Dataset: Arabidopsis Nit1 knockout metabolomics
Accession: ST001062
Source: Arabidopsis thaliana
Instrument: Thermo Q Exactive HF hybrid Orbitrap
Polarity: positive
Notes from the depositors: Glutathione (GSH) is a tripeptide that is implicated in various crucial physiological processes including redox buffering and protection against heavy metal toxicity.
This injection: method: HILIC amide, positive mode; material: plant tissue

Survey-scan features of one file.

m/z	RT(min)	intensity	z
189.0947	4.95	1.6e6	-
188.1283	4.95	1.5e6	-
176.1105	4.95	1.5e6	-
207.0656	4.95	1.4e6	-
105.1138	4.95	9.7e5	-
231.1341	4.96	1.5e6	-
156.1021	4.96	9.9e5	-
272.1132	4.96	9.4e5	-
100.1122	4.96	4.0e6	-
104.0886	4.98	2.4e6	-
481.1349	4.98	1.9e6	-
464.1083	4.98	1.1e6	-
124.1122	4.99	3.4e6	-
153.1275	4.99	2.5e6	1
204.0878	4.99	2.4e6	-
92.0369	4.99	1.2e6	-
60.0810	5.01	1.5e6	-
104.0876	5.02	4.7e6	-
104.4001	5.02	1.4e6	-
103.8152	5.02	1.4e6	-
104.1260	5.02	5.3e6	-
104.1134	5.02	3.4e6	-
416.4330	5.02	2.6e6	-
104.0861	5.02	2.0e6	-
100.0758	5.03	8.2e6	-
218.1034	5.03	7.0e6	1
478.1239	5.03	6.5e6	1
314.1812	5.03	4.4e6	1
158.0813	5.03	4.2e6	-
302.1238	5.03	3.5e6	-
104.1275	5.03	2.5e6	-
170.0999	5.03	2.0e6	-
102.8219	5.03	2.0e6	-
105.4163	5.03	1.9e6	-
177.0660	5.03	1.9e6	-
495.1500	5.03	1.6e6	-
308.1335	5.03	1.5e6	-
202.1263	5.03	9.0e5	-
570.2188	5.04	3.5e6	1
104.1146	5.04	2.9e6	-
436.1224	5.04	1.3e6	-
129.1023	5.04	9.2e5	-
526.1926	5.04	1.7e6	1
186.1312	5.04	1.2e6	-
118.0653	5.06	2.4e6	-
474.2337	5.06	1.2e6	-
319.1370	5.06	1.1e6	-
373.1285	5.07	6.6e6	1
130.0653	5.07	6.0e6	-
355.1180	5.07	1.8e6	1
156.1133	5.07	1.3e6	-
112.0758	5.07	4.6e6	-
163.1330	5.08	2.2e6	-
393.1348	5.09	2.7e6	1
377.1608	5.09	2.4e6	1
90.0551	5.09	9.6e5	-
364.1718	5.10	5.5e6	1
70.0653	5.10	4.6e6	-
466.2189	5.10	4.2e6	1
399.2163	5.10	3.7e6	1
175.1153	5.10	3.2e6	1
400.2367	5.10	1.9e6	1
280.0819	5.10	1.5e6	1
85.0762	5.10	1.3e6	-
124.0871	5.10	9.8e5	-
83.0605	5.10	9.3e5	-
154.0724	5.11	1.1e6	-
516.1804	5.11	9.2e5	1
105.1105	5.11	8.4e6	-
433.1133	5.12	3.1e6	1
72.0809	5.12	2.0e6	-
111.0917	5.12	1.2e6	-
70.0653	5.13	5.8e6	1
176.1106	5.13	2.6e6	-
158.0741	5.13	1.3e6	-
196.0463	5.14	4.3e6	1
140.0707	5.14	4.0e6	-
116.0707	5.14	3.5e6	1
117.0573	5.14	2.8e6	-
158.0891	5.14	1.2e6	-
124.1122	5.15	2.5e6	-
204.0876	5.16	3.0e6	1
481.1347	5.16	2.5e6	1
464.1082	5.16	1.7e6	1
162.0372	5.16	9.9e5	-
437.0784	5.16	9.0e5	-
249.1158	5.18	2.2e6	1
405.1693	5.18	9.1e5	-
293.1169	5.19	7.3e6	1
301.1398	5.19	2.6e6	1
88.0758	5.20	3.2e6	-
291.1818	5.20	1.3e6	1
506.1663	5.21	3.1e6	1
326.1238	5.21	1.4e6	1
457.2073	5.22	2.0e6	1
191.1432	5.22	1.9e6	1
276.1268	5.22	1.3e6	1
474.2340	5.22	1.0e6	1
92.0370	5.22	9.4e5	-
127.0391	5.23	4.2e6	-
133.1013	5.23	1.1e6	-
209.1539	5.23	1.0e6	1
520.3404	5.23	3.2e6	1
254.0848	5.24	6.1e6	1
213.0365	5.24	5.7e6	1
416.1376	5.24	5.2e6	1
132.0479	5.24	4.3e6	1
162.0551	5.24	3.8e6	-
252.0903	5.24	2.1e6	1
111.0442	5.24	1.7e6	-
127.0391	5.25	4.9e6	-
145.0497	5.25	1.3e6	-
284.1343	5.25	1.1e6	-
85.0285	5.25	1.1e6	-
177.0483	5.27	7.3e6	1
558.1914	5.27	7.2e6	1
319.1446	5.27	5.2e6	1
147.0554	5.27	3.8e6	-
189.0483	5.27	3.2e6	1
99.7785	5.27	2.9e6	-
118.0653	5.27	2.9e6	-
518.3248	5.27	2.8e6	1
381.1121	5.27	2.7e6	1
145.0525	5.27	2.4e6	1
99.7806	5.27	1.7e6	-
162.0373	5.27	1.5e6	-
155.0605	5.27	1.4e6	-
132.0446	5.27	1.4e6	-
207.0591	5.27	1.3e6	-
219.0591	5.27	1.3e6	-
278.0697	5.27	1.2e6	1
129.0573	5.27	1.2e6	-
166.0726	5.27	1.2e6	-
128.0496	5.27	1.0e6	-
513.1334	5.27	7.0e6	1
144.0684	5.27	1.3e6	-
317.0265	5.27	1.1e6	-
163.0604	5.27	9.5e5	-
96.0445	5.28	2.4e6	-
73.0649	5.28	1.9e6	-
153.1276	5.29	5.7e6	-
368.2283	5.29	2.4e6	1
127.0391	5.30	6.3e6	1
162.0948	5.30	5.2e6	1
448.1819	5.30	2.5e6	1
207.1053	5.30	1.1e6	-
175.0790	5.30	1.0e6	-
202.1805	5.30	1.0e6	-
100.0758	5.30	7.6e6	-
324.1479	5.30	2.5e6	1
269.1023	5.30	1.6e6	1
113.0711	5.30	1.4e6	-
193.0897	5.30	1.1e6	1
396.2236	5.31	2.2e6	-
132.0479	5.32	6.3e6	-
102.1279	5.32	3.7e6	-
252.1089	5.32	1.7e6	1
350.1274	5.32	1.0e6	-
232.1198	5.32	1.0e6	-
370.1358	5.33	7.1e6	1
190.0721	5.33	1.4e6	-
110.0966	5.33	1.3e6	-
467.1192	5.33	1.1e6	1
66.1156	5.33	1.8e6	-
169.2573	5.34	6.9e6	1
346.1501	5.34	6.0e6	1
513.1210	5.34	4.2e6	1
68.1296	5.34	1.8e6	-
496.0928	5.34	1.1e6	-
84.1261	5.34	9.8e5	-
287.1241	5.35	8.0e6	1
520.3405	5.35	4.7e6	1
516.1718	5.36	7.5e6	1
158.0814	5.36	7.3e6	-
294.0976	5.36	1.2e6	1
257.0659	5.36	9.7e5	-
496.3404	5.36	6.9e6	1
464.2133	5.36	4.0e6	1
129.1024	5.36	1.9e6	1
170.1402	5.36	1.5e6	1
521.1274	5.36	9.8e5	1
181.1224	5.36	9.1e5	-
286.1289	5.37	1.4e6	-
214.0778	5.37	9.8e5	-
518.3249	5.38	3.8e6	1
303.1055	5.38	2.0e6	1
239.1505	5.38	1.7e6	-
127.0729	5.38	1.6e6	-
76.0758	5.38	1.2e6	-
319.0794	5.38	1.2e6	-
319.1373	5.38	1.1e6	-
148.0606	5.38	1.1e6	-
99.0554	5.40	8.0e6	1
118.0323	5.40	7.2e6	-
174.1127	5.40	1.0e6	1
298.1501	5.40	4.7e6	1
81.0449	5.40	3.5e6	1
252.1090	5.40	2.5e6	1
232.1295	5.40	1.4e6	1
807.3457	5.40	1.2e6	-
